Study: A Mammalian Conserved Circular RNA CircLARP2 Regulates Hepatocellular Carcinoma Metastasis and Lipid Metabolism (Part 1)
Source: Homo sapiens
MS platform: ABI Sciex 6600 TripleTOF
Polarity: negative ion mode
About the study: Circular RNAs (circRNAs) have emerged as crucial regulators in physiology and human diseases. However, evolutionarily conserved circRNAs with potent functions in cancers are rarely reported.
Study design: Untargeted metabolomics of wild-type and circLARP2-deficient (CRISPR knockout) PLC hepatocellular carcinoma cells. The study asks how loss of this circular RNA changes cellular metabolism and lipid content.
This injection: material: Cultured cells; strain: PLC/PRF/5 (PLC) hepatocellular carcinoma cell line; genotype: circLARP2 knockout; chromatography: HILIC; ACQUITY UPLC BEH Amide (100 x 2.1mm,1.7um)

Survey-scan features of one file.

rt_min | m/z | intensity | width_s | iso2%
4.12 | 818.7860 | 4.9e3 | 10 | -
4.12 | 392.8800 | 4.2e3 | 5 | -
4.12 | 1078.7189 | 3.0e3 | 10 | -
4.12 | 1187.7583 | 1.9e3 | 6 | -
4.12 | 690.8088 | 1.7e3 | 6 | -
4.12 | 233.1558 | 1.3e3 | 5 | -
4.12 | 760.7484 | 1.3e3 | 5 | -
4.12 | 644.8437 | 1.2e3 | 5 | -
4.12 | 847.8424 | 1.1e3 | 5 | -
4.13 | 980.7403 | 4.6e3 | 11 | 74
4.13 | 722.8085 | 4.2e3 | 12 | -
4.13 | 490.8587 | 3.2e3 | 7 | -
4.13 | 362.0228 | 3.2e3 | 7 | -
4.13 | 883.7643 | 1.9e3 | 9 | -
4.13 | 626.8319 | 1.6e3 | 3 | -
4.13 | 606.8662 | 1.6e3 | 9 | -
4.13 | 984.7329 | 1.4e3 | 8 | -
4.13 | 693.8907 | 1.3e3 | 4 | -
4.13 | 948.8529 | 1.2e3 | 5 | -
4.13 | 825.8572 | 1.2e3 | 5 | -
4.14 | 356.9432 | 9.0e3 | 12 | -
4.14 | 1040.7908 | 8.8e3 | 10 | 45
4.14 | 846.8188 | 6.1e3 | 9 | -
4.14 | 408.9096 | 5.4e3 | 12 | -
4.14 | 459.0037 | 5.2e3 | 6 | -
4.14 | 947.8986 | 4.5e3 | 6 | 83
4.14 | 944.8011 | 4.5e3 | 10 | -
4.14 | 1039.7972 | 3.7e3 | 10 | -
4.14 | 406.1168 | 3.6e3 | 5 | -
4.14 | 1014.7451 | 2.4e3 | 12 | -
4.14 | 661.0386 | 2.4e3 | 5 | -
4.14 | 1114.7075 | 2.3e3 | 8 | -
4.14 | 883.7809 | 2.2e3 | 9 | -
4.14 | 410.9094 | 2.0e3 | 9 | -
4.14 | 1143.8549 | 1.9e3 | 3 | -
4.14 | 163.5651 | 1.9e3 | 6 | -
4.14 | 1145.8382 | 1.9e3 | 5 | -
4.14 | 592.8270 | 1.5e3 | 8 | -
4.14 | 885.7761 | 1.2e3 | 5 | -
4.14 | 369.1045 | 1.2e3 | 4 | -
4.15 | 650.8716 | 9.0e3 | 9 | 21
4.15 | 460.0003 | 7.9e3 | 6 | -
4.15 | 748.8518 | 7.8e3 | 11 | 24
4.15 | 552.8996 | 6.6e3 | 7 | -
4.15 | 888.9185 | 3.4e3 | 4 | -
4.15 | 536.9681 | 3.3e3 | 6 | -
4.15 | 368.1090 | 3.1e3 | 5 | -
4.15 | 361.0332 | 2.2e3 | 7 | -
4.15 | 792.9522 | 2.1e3 | 5 | -
4.15 | 449.5042 | 1.8e3 | 7 | -
4.15 | 732.9320 | 1.7e3 | 5 | -
4.15 | 890.9301 | 1.7e3 | 4 | -
4.15 | 401.0370 | 1.6e3 | 4 | -
4.15 | 559.9810 | 1.6e3 | 5 | -
4.15 | 433.9576 | 1.3e3 | 6 | -
4.15 | 602.0778 | 1.3e3 | 5 | -
4.15 | 72.0076 | 1.2e3 | 3 | -
4.15 | 1046.8863 | 1.1e3 | 4 | -
4.17 | 846.8297 | 6.9e3 | 10 | -
4.17 | 156.5033 | 6.8e3 | 5 | -
4.17 | 1138.7609 | 6.7e3 | 9 | 42
4.17 | 399.0399 | 6.0e3 | 6 | -
4.17 | 1136.7689 | 6.0e3 | 10 | -
4.17 | 594.9894 | 5.4e3 | 5 | -
4.17 | 790.9431 | 5.3e3 | 5 | -
4.17 | 692.9713 | 4.9e3 | 3 | -
4.17 | 947.8851 | 4.8e3 | 7 | 78
4.17 | 116.0505 | 3.4e3 | 4 | -
4.17 | 351.8373 | 3.2e3 | 12 | -
4.17 | 694.9699 | 2.1e3 | 6 | -
4.17 | 945.7851 | 1.8e3 | 5 | -
4.17 | 822.7792 | 1.8e3 | 6 | -
4.17 | 755.9367 | 1.7e3 | 3 | -
4.17 | 1086.8656 | 1.6e3 | 3 | -
4.17 | 988.8897 | 1.3e3 | 5 | -
4.17 | 1084.8839 | 1.3e3 | 5 | -
4.17 | 1087.7819 | 1.2e3 | 8 | 75
4.17 | 970.8220 | 1.1e3 | 7 | -
4.17 | 1180.6987 | 1.1e3 | 5 | -
4.18 | 552.8887 | 6.8e3 | 10 | -
4.18 | 632.9462 | 5.3e3 | 6 | 46
4.18 | 1143.8122 | 1.8e3 | 5 | -
4.18 | 580.9124 | 1.7e3 | 4 | -
4.18 | 788.7932 | 1.5e3 | 9 | -
4.18 | 986.9005 | 1.5e3 | 6 | -
4.18 | 946.8128 | 1.4e3 | 5 | -
4.18 | 532.9291 | 1.2e3 | 7 | -
4.18 | 383.9559 | 1.1e3 | 6 | -
4.19 | 140.0360 | 5.0e3 | 7 | -
4.19 | 434.9481 | 2.2e3 | 6 | -
4.19 | 891.8489 | 1.7e3 | 6 | -
4.19 | 828.8741 | 1.2e3 | 5 | -
4.19 | 456.9105 | 1.1e3 | 10 | -
4.20 | 140.0318 | 4.4e3 | 6 | -
4.20 | 764.0452 | 3.6e3 | 3 | -
4.20 | 1111.8670 | 3.4e3 | 4 | -
4.21 | 917.9021 | 2.2e3 | 4 | -
4.21 | 920.9887 | 1.7e3 | 5 | -
4.21 | 953.8422 | 1.6e3 | 4 | -
4.21 | 987.8320 | 1.2e3 | 5 | -
4.22 | 913.9024 | 8.7e3 | 3 | -
4.22 | 529.0754 | 5.4e3 | 5 | -
4.22 | 627.0530 | 4.9e3 | 4 | -
4.22 | 725.0311 | 3.0e3 | 5 | -
4.22 | 823.0049 | 2.3e3 | 5 | -
4.22 | 1109.8698 | 2.2e3 | 4 | -
4.22 | 595.9303 | 1.9e3 | 3 | -
4.22 | 889.8615 | 1.6e3 | 5 | -
4.22 | 916.9024 | 1.5e3 | 3 | -
4.22 | 989.8211 | 1.2e3 | 5 | -
4.22 | 955.8383 | 1.1e3 | 3 | -
4.22 | 661.9069 | 1.1e3 | 3 | -
4.22 | 1113.8427 | 1.0e3 | 3 | -
4.23 | 497.0862 | 7.7e3 | 3 | -
4.23 | 496.0995 | 6.4e3 | 5 | -
4.23 | 791.0229 | 6.0e3 | 4 | -
4.23 | 887.0026 | 6.0e3 | 4 | -
4.23 | 399.9697 | 3.7e3 | 5 | -
4.23 | 984.9754 | 3.0e3 | 4 | -
4.23 | 958.0756 | 2.9e3 | 3 | -
4.23 | 454.0288 | 2.8e3 | 5 | -
4.23 | 427.0161 | 2.6e3 | 4 | -
4.23 | 227.3542 | 2.4e3 | 5 | -
4.23 | 791.8858 | 2.2e3 | 7 | -
4.23 | 508.0744 | 2.0e3 | 5 | -
4.23 | 401.9732 | 2.0e3 | 4 | -
4.23 | 793.8784 | 1.9e3 | 4 | -
4.23 | 757.8843 | 1.8e3 | 4 | -
4.23 | 606.0442 | 1.7e3 | 3 | -
4.23 | 568.0871 | 1.5e3 | 5 | -
4.23 | 356.0572 | 1.5e3 | 3 | -
4.23 | 408.0434 | 1.4e3 | 4 | -
4.23 | 793.0203 | 1.3e3 | 3 | -
4.23 | 1053.8190 | 1.3e3 | 3 | -
4.23 | 577.9657 | 1.2e3 | 5 | -
4.24 | 762.1177 | 7.8e3 | 3 | -
4.24 | 410.0884 | 7.8e3 | 5 | -
4.24 | 129.6855 | 5.9e3 | 3 | -
4.24 | 568.1646 | 4.5e3 | 4 | -
4.24 | 698.1254 | 2.9e3 | 5 | -
4.24 | 497.9507 | 2.6e3 | 5 | -
4.24 | 659.9037 | 2.4e3 | 4 | -
4.24 | 861.0965 | 2.3e3 | 3 | -
4.24 | 332.0777 | 1.4e3 | 7 | -
4.24 | 380.0618 | 1.3e3 | 3 | -
4.25 | 468.1896 | 8.3e3 | 5 | 26
4.25 | 204.0207 | 7.2e3 | 6 | -
4.25 | 833.2017 | 4.8e3 | 4 | -
4.25 | 600.1486 | 4.4e3 | 4 | -
4.25 | 737.2178 | 3.0e3 | 3 | -
4.25 | 931.1699 | 2.5e3 | 3 | -
4.25 | 298.2084 | 2.3e3 | 5 | -
4.25 | 470.1088 | 2.2e3 | 5 | -
4.25 | 579.1353 | 1.9e3 | 3 | -
4.25 | 186.0532 | 1.9e3 | 3 | -
4.25 | 502.1755 | 1.8e3 | 4 | -
4.25 | 623.0758 | 1.8e3 | 3 | -
4.25 | 796.1101 | 1.7e3 | 3 | -
4.25 | 577.0932 | 1.6e3 | 2 | -
4.25 | 639.1599 | 1.4e3 | 6 | -
4.25 | 867.1852 | 1.2e3 | 3 | -
4.26 | 735.2087 | 9.2e3 | 3 | -
4.26 | 212.0884 | 7.0e3 | 11 | -
4.26 | 638.2466 | 6.1e3 | 3 | -
4.26 | 769.1991 | 2.4e3 | 3 | -
4.26 | 550.1948 | 2.3e3 | 2 | -
4.26 | 541.1872 | 1.2e3 | 5 | -
4.26 | 672.2158 | 1.2e3 | 3 | -
4.26 | 142.0664 | 1.2e3 | 10 | -
4.26 | 238.0052 | 1.2e3 | 6 | -
4.26 | 240.0613 | 1.2e3 | 4 | -
4.27 | 639.2372 | 6.3e3 | 3 | -
4.27 | 671.2242 | 5.2e3 | 4 | -
4.27 | 206.0166 | 4.4e3 | 5 | -
4.27 | 621.2666 | 3.1e3 | 3 | -
4.27 | 807.2862 | 2.3e3 | 3 | -
4.27 | 808.2895 | 2.0e3 | 3 | -
4.27 | 288.0726 | 1.9e3 | 6 | -
4.27 | 451.1292 | 1.1e3 | 5 | -
4.27 | 555.1099 | 1.1e3 | 3 | -
4.29 | 282.0825 | 5.1e3 | 7 | -
4.29 | 260.0712 | 4.5e3 | 7 | -
4.29 | 284.1704 | 4.1e3 | 5 | -
4.29 | 157.1219 | 3.1e3 | 5 | -
4.29 | 406.1083 | 1.2e3 | 8 | -
4.29 | 630.1565 | 1.1e3 | 3 | -
4.29 | 318.1480 | 1.1e3 | 5 | -
4.29 | 131.0536 | 1.1e3 | 5 | -
4.30 | 88.0397 | 6.4e3 | 5 | -
4.30 | 317.1505 | 4.8e3 | 3 | -
4.30 | 90.0274 | 2.6e3 | 9 | -
4.30 | 222.0883 | 2.0e3 | 6 | -
4.30 | 393.1031 | 1.8e3 | 6 | -
4.30 | 231.1385 | 1.1e3 | 3 | -
4.31 | 242.0983 | 8.5e3 | 6 | -
4.31 | 318.0601 | 3.6e3 | 4 | -
4.31 | 331.0681 | 3.1e3 | 3 | -
4.31 | 311.1514 | 2.2e3 | 4 | -
4.31 | 406.1206 | 1.3e3 | 9 | -
4.32 | 292.0604 | 5.9e3 | 7 | -
